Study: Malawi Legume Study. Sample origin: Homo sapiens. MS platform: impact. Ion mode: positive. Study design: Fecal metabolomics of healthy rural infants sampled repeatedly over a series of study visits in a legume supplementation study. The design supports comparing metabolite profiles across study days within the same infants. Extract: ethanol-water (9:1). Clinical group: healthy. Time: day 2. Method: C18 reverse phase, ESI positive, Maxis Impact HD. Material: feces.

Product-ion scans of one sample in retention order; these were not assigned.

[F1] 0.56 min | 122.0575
# m/z	相対強度
122.057	999
104.008	32
84.957	31
99.002	31
104.055	25

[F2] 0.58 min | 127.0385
# m/z	相対強度
127.037	999
84.959	274
80.049	59
111.997	59
102.971	50
116.003	50
99.044	38

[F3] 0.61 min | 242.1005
# m/z	相対強度
242.103	999
219.050	80
237.041	74
118.925	69
149.032	69
175.028	69
196.088	69
144.995	66
235.099	66
201.006	64
211.118	64
152.108	61
198.974	56
230.150	56

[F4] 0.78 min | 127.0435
# m/z	相対強度
84.960	999
102.974	367
107.954	202
102.956	183
108.048	171
109.064	158
82.063	126
120.980	120

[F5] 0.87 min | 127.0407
# m/z	相対強度
127.038	999
84.959	559
86.961	50
120.983	41
102.966	38
84.044	37

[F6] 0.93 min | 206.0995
# m/z	相対強度
188.071	999
146.059	666
118.065	238
144.081	163
189.064	132
147.063	128
159.095	58
105.028	42
132.080	40
195.044	35
152.954	34
117.058	28
121.090	28
151.986	28

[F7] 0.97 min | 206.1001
# m/z	相対強度
188.071	999
146.059	279
189.071	161
118.065	133
159.092	75
144.080	70
132.080	45
130.062	36
143.073	28
195.012	24
115.057	22
183.017	20
170.060	18
160.095	17

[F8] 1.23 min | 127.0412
# m/z	相対強度
127.039	999
84.960	158
84.043	56
82.065	52
102.969	46
109.026	44
102.947	42
81.033	40
86.958	36

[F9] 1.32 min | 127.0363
# m/z	相対強度
127.038	999
84.960	404
108.027	56
108.040	49
85.066	42
118.969	41
99.063	39
109.033	34
98.103	29

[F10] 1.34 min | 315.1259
# m/z	相対強度
149.060	999
150.062	247
205.997	146
149.037	89
105.029	80
298.050	80
123.043	77
286.852	77
189.102	75
295.035	72
140.069	69
133.103	66
208.013	66
233.078	63

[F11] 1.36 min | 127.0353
# m/z	相対強度
127.038	999
84.960	473
125.033	74
84.042	68
110.008	68
83.087	66

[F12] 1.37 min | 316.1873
# m/z	相対強度
149.059	999
150.062	142
307.681	128
192.957	103
223.951	82
316.185	79
212.093	71
229.157	65
263.084	65
299.229	65
190.946	63
151.073	60
296.087	60
154.998	57

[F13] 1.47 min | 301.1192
# m/z	相対強度
301.120	999
275.092	104
102.068	101
130.999	96
163.041	93
289.790	93
214.909	90
262.157	82
252.088	74
86.098	71
235.051	71
292.974	71
99.032	68
174.126	65

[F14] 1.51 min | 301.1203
# m/z	相対強度
301.119	999
228.064	130
229.123	115
272.965	105
87.058	95
213.046	92
276.995	92
165.053	89
257.033	89
154.990	80
214.126	80
273.049	80
215.061	76
275.038	76

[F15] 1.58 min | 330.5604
# m/z	相対強度
162.056	999
282.026	509
149.060	399
208.062	372
210.044	244
300.038	242
190.050	232
264.016	170
238.031	161
256.054	145
239.043	126
281.978	95
202.023	93
229.154	93

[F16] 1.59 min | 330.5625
# m/z	相対強度
162.056	999
282.029	630
208.059	239
264.019	173
256.048	160
192.033	138
246.007	138
190.047	125
238.038	125
149.063	117
236.034	117
163.061	108
230.036	103
144.045	84

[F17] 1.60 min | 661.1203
# m/z	相対強度
453.061	999
282.030	689
471.067	506
454.068	422
264.017	299
162.056	201
282.004	152
208.063	145
236.024	126
455.067	124
254.034	105
252.020	103
273.018	93
283.039	93

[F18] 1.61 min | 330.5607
# m/z	相対強度
162.053	999
282.027	458
208.061	442
149.058	269
264.017	229
190.051	211
256.048	195
210.045	123
209.068	117
163.057	102
228.990	88
190.010	78
229.151	78
300.037	78

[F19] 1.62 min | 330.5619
# m/z	相対強度
162.055	999
282.029	389
208.060	284
264.016	225
190.049	186
149.059	164
163.052	142
254.040	107
210.044	103
246.009	97
300.041	69
192.033	66
236.020	64
223.809	62

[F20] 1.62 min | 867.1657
# m/z	相対強度
453.058	999
471.072	650
282.027	385
660.123	306
661.115	255
454.055	225
264.018	217
162.053	132
472.073	125
386.981	102
471.028	85
202.021	81
455.062	81
358.725	79

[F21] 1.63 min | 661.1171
# m/z	相対強度
453.058	999
282.026	581
471.070	518
264.021	328
454.061	321
300.041	244
208.060	241
252.024	196
283.029	164
162.056	162
220.031	150
202.019	145
453.557	132
453.017	111

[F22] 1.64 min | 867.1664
# m/z	相対強度
282.029	999
453.060	959
471.070	686
660.111	487
264.023	469
454.069	377
246.009	270
661.112	224
733.092	147
844.757	126
527.029	113
471.107	107
616.774	107
765.513	107

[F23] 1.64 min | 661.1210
# m/z	相対強度
453.060	999
282.029	636
471.069	180
454.068	158
264.021	144
220.028	129
472.039	119
472.072	117
208.064	111
300.037	105
473.576	105
162.053	101
238.038	96
509.011	94

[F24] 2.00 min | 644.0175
# m/z	相対強度
336.003	999
466.102	799
551.417	719
641.843	719
288.059	659
321.031	659
270.824	639
265.134	599
326.992	599
507.819	599
633.588	599
446.000	579
549.354	559
489.917	539

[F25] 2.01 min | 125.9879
# m/z	相対強度
84.959	999
102.970	412
84.942	229
108.073	188
112.954	105
116.966	92

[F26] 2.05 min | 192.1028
# m/z	相対強度
192.100	999
182.008	109
186.933	99
169.064	93
139.978	83
99.098	79
131.006	79
101.987	73
149.084	73
142.978	66
190.066	66
91.055	63
150.933	60
186.110	60

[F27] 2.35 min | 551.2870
# m/z	相対強度
551.284	999
461.150	147
177.085	131
363.150	131
140.071	122
296.036	119
377.090	119
428.662	119
217.118	115
384.009	115
406.468	115
270.115	106
290.016	103
352.049	103

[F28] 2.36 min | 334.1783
# m/z	相対強度
157.075	999
158.076	671
151.103	571
159.088	571
202.142	542
149.847	471
132.104	428
179.887	428
188.023	428
281.116	428
283.091	428
105.028	400
310.986	400
322.162	400

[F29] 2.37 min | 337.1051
# m/z	相対強度
337.104	999
171.112	111
187.043	34
177.103	29
166.086	24
277.057	23
312.908	22
156.065	21
173.129	21
259.115	21
285.076	21
335.198	21
300.688	20
186.042	20

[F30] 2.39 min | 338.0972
# m/z	相対強度
143.117	999
171.113	459
303.162	425
279.345	413
321.146	390
274.112	379
319.127	344
158.014	322
185.046	322
288.957	322
296.086	322
181.133	310
212.934	299
263.094	287

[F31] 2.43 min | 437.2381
# m/z	相対強度
437.242	999
316.142	214
329.178	140
209.018	109
264.967	109
251.886	102
175.113	99
343.124	99
234.137	93
175.064	89
211.099	89
337.105	89
342.912	89
138.082	86

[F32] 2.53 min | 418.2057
# m/z	相対強度
253.155	999
236.129	890
418.204	680
123.044	468
237.133	181
165.055	165
254.157	163
124.048	67
166.057	41
235.142	31
255.160	29
399.198	28
236.071	25
225.075	20

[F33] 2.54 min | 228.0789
# m/z	相対強度
228.079	999
197.014	343
123.045	342
185.073	170
179.002	147
176.065	145
221.015	93
215.020	86
222.009	61
182.011	58
203.012	54
211.029	52
146.159	51
218.125	49

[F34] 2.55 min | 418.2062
# m/z	相対強度
236.129	999
253.155	966
123.044	397
418.206	361
165.055	230
254.158	196
237.130	146
235.142	68
255.156	37
86.095	19
370.458	18
124.059	17
166.063	17
264.876	17

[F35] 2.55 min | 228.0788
# m/z	相対強度
228.078	999
160.992	407
179.003	330
123.045	321
197.011	220
206.121	149
182.122	138
201.054	120
211.040	109
215.022	104
182.955	93
221.006	93
175.127	88
225.011	88

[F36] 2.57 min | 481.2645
# m/z	相対強度
481.262	999
86.098	212
479.205	83
292.967	81
358.950	79
426.097	79
261.149	77
359.148	71
259.035	65
243.123	61
287.933	61
303.148	61
329.126	61
418.896	61

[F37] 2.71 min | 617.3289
# m/z	相対強度
617.332	999
540.011	527
413.979	467
331.953	428
247.935	402
245.934	375
269.938	278
393.968	247
274.932	220
316.166	215
287.949	213
289.948	206
475.991	206
265.942	201

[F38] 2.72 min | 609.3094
# m/z	相対強度
609.306	999
454.033	144
229.110	134
421.186	131
526.162	127
407.015	104
491.019	104
267.091	101
386.022	101
401.698	101
329.091	97
541.992	97
237.141	94
265.874	94

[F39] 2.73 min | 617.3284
# m/z	相対強度
540.009	999
617.334	815
246.922	772
287.949	517
269.940	505
331.955	458
245.937	419
393.969	400
351.956	372
267.941	341
228.916	321
558.041	290
270.147	282
290.923	278

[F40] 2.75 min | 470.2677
# m/z	相対強度
470.271	999
177.055	940
145.029	258
468.245	228
236.127	207
206.121	183
324.224	172
205.065	126
339.164	126
294.213	121
307.211	121
100.073	118
323.080	115
368.969	110

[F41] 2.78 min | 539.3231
# m/z	相対強度
539.320	999
147.043	269
171.150	238
140.068	208
277.190	198
206.119	140
393.285	102
436.171	68
537.324	60
278.197	57
536.303	53
438.083	48
277.238	45
340.844	45

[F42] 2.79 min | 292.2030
# m/z	相対強度
292.199	999
204.103	265
147.046	122
119.051	96
238.976	72
268.032	70
253.142	68
249.957	66
275.180	66
172.140	64
270.102	62
200.980	60
271.116	56
87.098	54

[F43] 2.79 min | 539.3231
# m/z	相対強度
539.322	999
171.150	381
277.193	228
147.045	196
393.283	135
278.193	132
206.121	103
148.051	82
156.080	82
463.199	80
120.056	78
252.118	78
275.167	78
332.003	78

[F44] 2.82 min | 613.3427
# m/z	相対強度
613.342	999
610.315	47
611.157	47
598.512	44
177.055	41
611.355	39
514.773	38
611.312	38
474.237	36
339.153	34
505.961	33
520.176	31
610.389	30
500.310	29

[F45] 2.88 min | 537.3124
# m/z	相対強度
537.306	999
147.043	185
412.282	132
100.078	127
339.134	122
517.223	122
391.265	111
205.112	100
253.088	92
479.459	90
358.067	87
233.148	82
407.466	82
424.995	82

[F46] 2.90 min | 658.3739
# m/z	相対強度
658.368	999
337.096	225
259.018	198
398.917	192
360.156	187
508.656	187
440.970	165
520.115	165
523.973	159
235.989	154
353.830	154
164.071	148
211.092	148
355.110	148

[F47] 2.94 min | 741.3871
# m/z	相対強度
741.390	999
327.121	163
448.182	100
707.017	100
611.584	92
550.044	89
659.935	89
671.217	89
81.044	86
502.790	86
536.929	86
177.078	83
185.048	83
207.115	83

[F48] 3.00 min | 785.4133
# m/z	相対強度
785.413	999
611.834	162
377.016	145
420.946	142
748.760	121
561.545	114
563.938	114
493.083	111
398.069	104
452.726	104
521.070	104
208.097	100
496.191	100
671.966	100

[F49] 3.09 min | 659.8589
# m/z	相対強度
659.855	999
229.157	411
333.155	135
493.308	129
86.099	122
650.345	110
657.349	110
531.268	103
636.594	101
658.298	101
264.870	99
230.159	94
226.154	92
196.056	87

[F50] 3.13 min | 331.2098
# m/z	相対強度
331.209	999
149.059	256
329.196	134
320.125	89
96.069	85
208.963	75
227.185	70
134.971	60
209.044	58
257.080	57
277.019	57
286.075	57
317.184	55
166.080	53

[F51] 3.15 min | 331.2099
# m/z	相対強度
331.209	999
149.061	184
329.194	119
239.170	40
187.016	31
165.131	27
120.061	27
250.133	25
86.095	24
187.148	24
298.198	23
166.086	22
137.056	21
307.019	21

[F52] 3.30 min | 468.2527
# m/z	相対強度
468.254	999
344.172	921
285.161	577
271.143	223
465.206	220
345.180	208
211.124	199
264.165	152
466.284	140
170.060	130
364.830	130
391.160	121
212.127	118
303.173	118

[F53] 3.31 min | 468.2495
# m/z	相対強度
344.173	999
468.250	517
345.175	202
465.201	202
225.143	150
285.162	143
343.168	131
211.125	100
466.194	98
393.101	89
120.083	77
466.235	77
344.137	76
180.101	74

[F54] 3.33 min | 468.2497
# m/z	相対強度
344.172	999
285.161	934
468.247	725
345.176	632
343.167	215
465.191	161
212.128	150
226.148	143
225.138	122
211.119	115
277.038	112
466.240	110
247.231	105
204.978	103

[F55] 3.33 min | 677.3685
# m/z	相対強度
677.365	999
666.892	237
674.350	237
674.888	178
177.115	144
593.156	144
483.978	141
485.229	133
523.094	133
459.026	130
178.120	126
243.123	126
674.532	122
101.070	118

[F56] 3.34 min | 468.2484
# m/z	相対強度
468.250	999
344.175	701
345.176	233
285.160	196
343.164	191
211.121	100
271.147	89
166.075	80
466.231	66
283.144	56
344.130	56
465.259	50
466.317	50
452.526	49

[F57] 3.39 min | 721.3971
# m/z	相対強度
721.391	999
133.080	175
710.421	173
718.885	142
710.912	128
719.410	122
148.059	111
246.119	106
575.906	106
508.188	103
636.723	97
477.267	92
559.998	92
318.130	89

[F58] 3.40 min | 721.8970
# m/z	相対強度
721.895	999
719.909	299
89.060	274
133.094	244
719.427	228
452.988	206
718.389	206
719.374	198
719.034	190
710.914	185
719.314	185
500.978	173
534.713	164
490.811	156

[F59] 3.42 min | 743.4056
# m/z	相対強度
743.403	999
433.179	426
740.891	401
740.395	351
732.415	207
741.416	197
679.189	144
635.887	122
235.144	119
567.701	113
397.919	103
511.020	103
314.989	100
660.598	100

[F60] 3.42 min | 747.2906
# m/z	相対強度
433.177	999
743.906	519
743.397	368
434.177	326
744.408	216
743.497	154
664.038	119
745.438	110
555.355	107
744.904	107
503.022	101
725.649	101
432.989	98
502.281	98

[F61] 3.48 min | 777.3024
# m/z	相対強度
463.181	999
464.184	158
686.227	85
552.079	78
775.449	78
444.938	76
694.184	76
672.210	74
459.041	72
133.081	68
611.566	68
624.531	68
210.088	65
303.157	65

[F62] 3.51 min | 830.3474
# m/z	相対強度
303.171	999
180.102	766
403.100	242
528.157	220
830.343	177
583.562	147
622.981	121
828.387	121
443.516	118
355.002	111
403.133	111
469.222	105
89.056	98
308.046	98

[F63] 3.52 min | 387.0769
# m/z	相対強度
193.046	999
387.075	640
385.177	615
326.080	570
351.089	557
369.105	455
385.037	442
326.118	435
163.121	295
327.080	295
180.842	275
343.113	256
159.120	237
229.133	237

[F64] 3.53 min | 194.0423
# m/z	相対強度
173.039	999
182.039	907
194.044	703
164.032	490
135.043	416
119.049	315
173.093	305
181.056	287
153.108	268
181.010	268
166.074	241
185.033	241
171.040	231
116.003	204

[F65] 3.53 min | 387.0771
# m/z	相対強度
385.175	999
205.054	445
345.075	403
370.108	403
325.106	344
351.086	319
231.062	311
93.031	302
144.079	302
385.038	302
156.034	285
296.062	277
263.072	252
283.051	252

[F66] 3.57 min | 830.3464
# m/z	相対強度
180.102	999
303.169	412
528.182	305
392.103	168
446.370	164
677.328	148
413.150	144
830.349	134
365.130	124
458.011	121
617.502	117
308.124	114
687.780	114
828.312	114

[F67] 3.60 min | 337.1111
# m/z	相対強度
337.106	999
324.142	674
124.076	158
125.082	107
126.091	100
315.135	85
326.144	57
325.144	56
210.114	41
335.187	40
263.149	39
262.003	37
168.058	35
322.231	33

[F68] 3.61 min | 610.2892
# m/z	相対強度
365.148	999
610.293	504
322.164	282
490.230	267
607.320	252
591.321	237
343.164	228
321.164	159
202.082	156
303.173	147
475.742	129
164.068	123
382.125	120
482.223	117

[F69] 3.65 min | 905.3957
# m/z	相対強度
905.393	999
597.227	40
343.169	26
611.233	26
410.106	26
263.145	25
591.318	25
436.518	22
592.324	21
152.009	20
530.825	20
868.133	20
173.066	20
767.327	20

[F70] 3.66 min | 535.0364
# m/z	相対強度
302.988	999
535.033	970
348.976	444
349.981	185
301.983	169
492.179	156
147.118	150
188.074	150
148.052	128
350.977	124
339.241	118
387.095	118
519.125	115
167.975	112

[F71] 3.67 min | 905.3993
# m/z	相対強度
905.399	999
903.366	50
166.078	45
597.217	33
407.119	33
901.347	33
764.700	32
285.079	30
867.334	30
893.883	30
200.126	28
902.363	28
475.179	26
578.798	25

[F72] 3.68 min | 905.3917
# m/z	相対強度
905.393	999
903.378	214
175.034	122
403.244	117
608.687	114
492.354	102
903.324	100
787.132	87
591.300	85
391.911	83
441.202	80
438.689	75
566.664	75
639.492	75

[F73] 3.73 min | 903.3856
# m/z	相対強度
903.384	999
147.046	148
705.844	124
494.072	121
261.135	118
612.254	118
244.091	114
664.612	111
835.241	108
345.076	105
899.288	102
285.124	99
667.271	96
901.353	96

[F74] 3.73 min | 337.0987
# m/z	相対強度
337.102	999
324.139	376
124.077	206
126.091	92
316.137	71
325.151	65
127.097	60
335.222	55
171.063	47
125.087	45
299.053	42
236.074	35
309.122	35
312.145	33

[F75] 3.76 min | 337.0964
# m/z	相対強度
324.144	999
125.087	343
315.133	253
124.079	206
327.145	167
110.060	146
249.169	119
320.109	116
252.961	101
262.111	98
330.925	92
160.079	89
315.664	89
335.054	89

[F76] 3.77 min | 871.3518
# m/z	相対強度
871.357	999
629.199	86
869.329	74
489.550	64
658.598	64
869.391	64
459.160	63
578.572	58
748.333	58
592.178	56
777.956	55
715.231	53
830.300	53
487.189	52

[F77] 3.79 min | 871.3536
# m/z	相対強度
871.351	999
177.057	188
654.615	114
148.120	111
164.078	108
331.054	108
401.195	108
420.072	108
595.211	108
656.170	105
370.909	102
509.985	102
198.058	93
347.134	93

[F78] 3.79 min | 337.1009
# m/z	相対強度
324.141	999
314.139	345
124.076	227
315.134	204
325.138	200
299.175	173
249.149	150
315.171	145
259.930	127
324.102	127
197.131	118
173.986	114
260.224	109
255.212	104

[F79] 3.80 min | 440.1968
# m/z	相対強度
177.056	999
323.090	167
178.058	121
422.159	99
145.027	83
146.033	77
144.990	68
149.055	68
303.174	56
323.848	55
265.153	53
124.052	52
220.060	52
142.074	49

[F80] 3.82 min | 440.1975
# m/z	相対強度
177.055	999
323.086	100
117.035	98
137.059	81
244.130	78
417.110	71
145.025	65
178.059	60
417.935	57
414.971	52
79.025	51
324.111	51
403.002	51
127.111	44

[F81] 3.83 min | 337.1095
# m/z	相対強度
337.106	999
324.144	151
125.084	115
124.077	44
123.044	40
315.136	35
153.045	34
258.917	31
229.254	29
200.063	28
212.062	28
335.195	28
97.099	27
126.088	27

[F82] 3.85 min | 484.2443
# m/z	相対強度
359.160	999
482.232	468
331.167	198
360.171	188
478.934	165
164.074	161
464.288	158
341.147	148
453.303	148
251.182	141
322.101	138
299.146	124
180.101	121
166.088	114

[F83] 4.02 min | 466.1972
# m/z	相対強度
466.199	999
411.285	261
283.239	251
447.318	150
323.161	143
286.118	130
304.113	130
391.152	130
292.177	121
255.214	115
176.153	111
289.221	108
157.134	105
229.193	105

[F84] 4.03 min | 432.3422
# m/z	相対強度
414.339	999
415.343	269
432.340	266
124.079	199
190.856	133
120.082	104
140.028	104
164.113	101
166.869	98
202.067	98
148.047	95
174.067	95
255.214	95
85.062	87

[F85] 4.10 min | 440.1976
# m/z	相対強度
177.055	999
325.105	198
145.029	186
178.058	171
351.088	125
293.079	117
309.078	85
436.146	85
149.059	81
186.029	80
222.077	80
179.062	76
319.223	76
331.238	75

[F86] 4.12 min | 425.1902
# m/z	相対強度
177.055	999
147.045	395
145.028	248
166.088	190
149.062	144
352.088	141
351.092	138
308.067	129
269.231	126
422.160	116
267.052	104
313.134	104
394.122	104
146.035	101

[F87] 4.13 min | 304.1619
# m/z	相対強度
243.150	999
148.077	492
166.090	415
159.092	387
273.169	373
150.087	352
229.128	338
213.117	316
145.904	288
218.142	267
230.141	253
215.118	246
244.156	239
221.121	232

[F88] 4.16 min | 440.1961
# m/z	相対強度
177.055	999
145.027	212
308.072	122
143.089	108
178.053	74
353.091	65
171.120	57
144.083	54
149.058	54
211.128	54
367.181	51
401.005	51
287.039	50
163.046	48

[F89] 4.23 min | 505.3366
# m/z	相対強度
505.335	999
317.236	33
461.327	31
498.172	31
404.100	29
357.036	28
448.131	25
357.204	24
84.081	23
264.047	23
455.344	23
257.955	22
431.110	21
436.148	21

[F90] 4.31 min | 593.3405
# m/z	相対強度
343.166	999
591.317	579
344.170	201
180.102	120
303.171	111
301.153	72
467.241	61
590.305	47
466.239	42
164.070	39
211.124	38
345.171	29
304.181	28
265.137	27

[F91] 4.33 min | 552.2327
# m/z	相対強度
529.215	999
511.208	358
530.218	277
413.236	184
493.196	155
414.246	132
431.238	113
395.226	103
550.384	95
531.208	93
432.252	77
475.352	76
486.022	68
527.209	68
